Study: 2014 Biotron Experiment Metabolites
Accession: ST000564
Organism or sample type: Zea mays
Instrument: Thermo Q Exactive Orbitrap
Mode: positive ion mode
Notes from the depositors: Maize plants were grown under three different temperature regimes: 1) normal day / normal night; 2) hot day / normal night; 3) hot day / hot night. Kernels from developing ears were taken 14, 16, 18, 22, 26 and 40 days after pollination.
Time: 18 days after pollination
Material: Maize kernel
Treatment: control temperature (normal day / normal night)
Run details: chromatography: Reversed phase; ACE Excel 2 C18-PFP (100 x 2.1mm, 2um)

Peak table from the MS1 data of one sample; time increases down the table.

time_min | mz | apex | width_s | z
0.03 | 146.071 | 8.6e4 | 3 | -
0.03 | 105.033 | 8.3e4 | 3 | -
0.04 | 151.083 | 1.0e5 | 3 | -
0.04 | 200.093 | 2.0e5 | 3 | -
0.05 | 161.030 | 2.2e5 | 2 | -
0.05 | 161.125 | 1.0e5 | 3 | -
0.05 | 179.093 | 7.1e5 | 3 | -
0.05 | 71.037 | 5.2e5 | 3 | -
0.05 | 163.089 | 2.4e5 | 3 | -
0.06 | 108.056 | 1.3e6 | 3 | 1
0.06 | 123.094 | 3.9e5 | 3 | -
0.06 | 113.072 | 1.3e6 | 1 | -
0.06 | 140.083 | 1.2e6 | 1 | -
0.06 | 167.093 | 1.1e6 | 2 | -
0.06 | 138.067 | 1.1e6 | 1 | -
0.06 | 96.056 | 1.1e6 | 1 | -
0.06 | 122.072 | 1.0e6 | 2 | -
0.06 | 124.051 | 8.7e5 | 1 | -
0.06 | 115.051 | 7.6e5 | 1 | -
0.06 | 123.056 | 6.3e5 | 1 | -
0.06 | 75.056 | 6.0e5 | 1 | -
0.06 | 103.051 | 5.3e5 | 38 | -
0.06 | 122.047 | 4.7e5 | 1 | -
0.06 | 74.097 | 4.1e5 | 2 | -
0.07 | 124.024 | 1.2e6 | 2 | -
0.07 | 88.076 | 9.8e5 | 37 | -
0.08 | 105.043 | 9.6e5 | 2 | -
0.09 | 259.894 | 1.4e6 | 2 | -
0.09 | 153.993 | 1.4e6 | 2 | -
0.09 | 90.006 | 1.3e6 | 2 | -
0.09 | 140.996 | 1.2e6 | 2 | -
0.09 | 107.518 | 1.2e6 | 2 | -
0.09 | 228.007 | 1.1e6 | 2 | -
0.09 | 201.991 | 9.2e5 | 2 | -
0.09 | 137.988 | 8.6e5 | 2 | -
0.09 | 188.979 | 7.3e5 | 2 | -
0.09 | 185.983 | 7.3e5 | 2 | -
0.09 | 155.974 | 7.0e5 | 2 | -
0.09 | 155.991 | 6.9e5 | 2 | -
0.09 | 199.001 | 6.8e5 | 2 | -
0.09 | 142.959 | 6.7e5 | 2 | -
0.09 | 113.519 | 5.5e5 | 2 | -
0.09 | 142.991 | 5.3e5 | 2 | -
0.09 | 90.505 | 5.2e5 | 2 | -
0.09 | 158.986 | 4.8e5 | 2 | -
0.09 | 113.007 | 4.7e5 | 2 | -
0.09 | 87.005 | 4.4e5 | 1 | -
0.09 | 96.961 | 4.3e5 | 2 | -
0.09 | 108.016 | 4.2e5 | 2 | -
0.09 | 209.946 | 4.0e5 | 3 | -
0.09 | 91.009 | 3.9e5 | 2 | -
0.09 | 304.917 | 3.6e5 | 2 | -
0.09 | 118.028 | 3.4e5 | 2 | -
0.09 | 105.520 | 3.1e5 | 2 | -
0.09 | 234.957 | 1.4e6 | 2 | -
0.09 | 140.962 | 1.3e6 | 2 | -
0.09 | 195.994 | 1.3e6 | 2 | -
0.09 | 131.975 | 1.1e6 | 1 | -
0.09 | 112.967 | 8.1e5 | 2 | -
0.09 | 276.897 | 5.5e5 | 1 | -
0.09 | 304.892 | 4.4e5 | 1 | -
0.09 | 172.957 | 4.4e5 | 2 | -
0.09 | 138.495 | 4.0e5 | 2 | -
0.09 | 193.930 | 3.0e5 | 1 | -
0.09 | 82.023 | 2.4e5 | 2 | -
0.09 | 168.016 | 2.4e5 | 6 | -
0.09 | 157.974 | 2.3e5 | 1 | -
0.09 | 164.994 | 2.2e5 | 5 | -
0.09 | 116.525 | 2.2e5 | 2 | -
0.09 | 151.036 | 2.2e5 | 13 | -
0.09 | 77.501 | 1.9e5 | 2 | -
0.09 | 177.980 | 1.6e5 | 1 | -
0.09 | 152.478 | 1.5e5 | 1 | -
0.09 | 193.504 | 1.4e5 | 1 | -
0.09 | 196.994 | 1.2e5 | 1 | -
0.10 | 162.998 | 1.2e6 | 5 | -
0.10 | 130.967 | 4.7e5 | 4 | -
0.10 | 147.031 | 4.6e5 | 9 | -
0.10 | 143.040 | 3.2e5 | 6 | -
0.10 | 173.030 | 2.9e5 | 6 | -
0.10 | 108.045 | 2.6e5 | 15 | -
0.10 | 190.993 | 2.5e5 | 6 | -
0.10 | 104.071 | 2.3e5 | 18 | -
0.10 | 124.040 | 2.0e5 | 3 | -
0.10 | 190.003 | 1.9e5 | 6 | -
0.10 | 88.040 | 1.9e5 | 34 | -
0.10 | 156.966 | 1.8e5 | 8 | -
0.10 | 72.045 | 1.5e5 | 16 | -
0.10 | 137.060 | 1.4e5 | 12 | -
0.10 | 138.055 | 1.2e5 | 5 | -
0.10 | 70.041 | 1.1e5 | 5 | -
0.10 | 108.518 | 1.1e5 | 2 | -
0.10 | 214.004 | 1.0e5 | 3 | -
0.10 | 174.953 | 9.8e4 | 1 | -
0.10 | 178.991 | 3.5e5 | 5 | -
0.10 | 165.983 | 3.2e5 | 2 | -
0.10 | 172.977 | 3.1e5 | 9 | -
0.10 | 126.055 | 3.1e5 | 21 | -
0.10 | 97.040 | 2.9e5 | 28 | -
0.10 | 217.999 | 2.2e5 | 4 | -
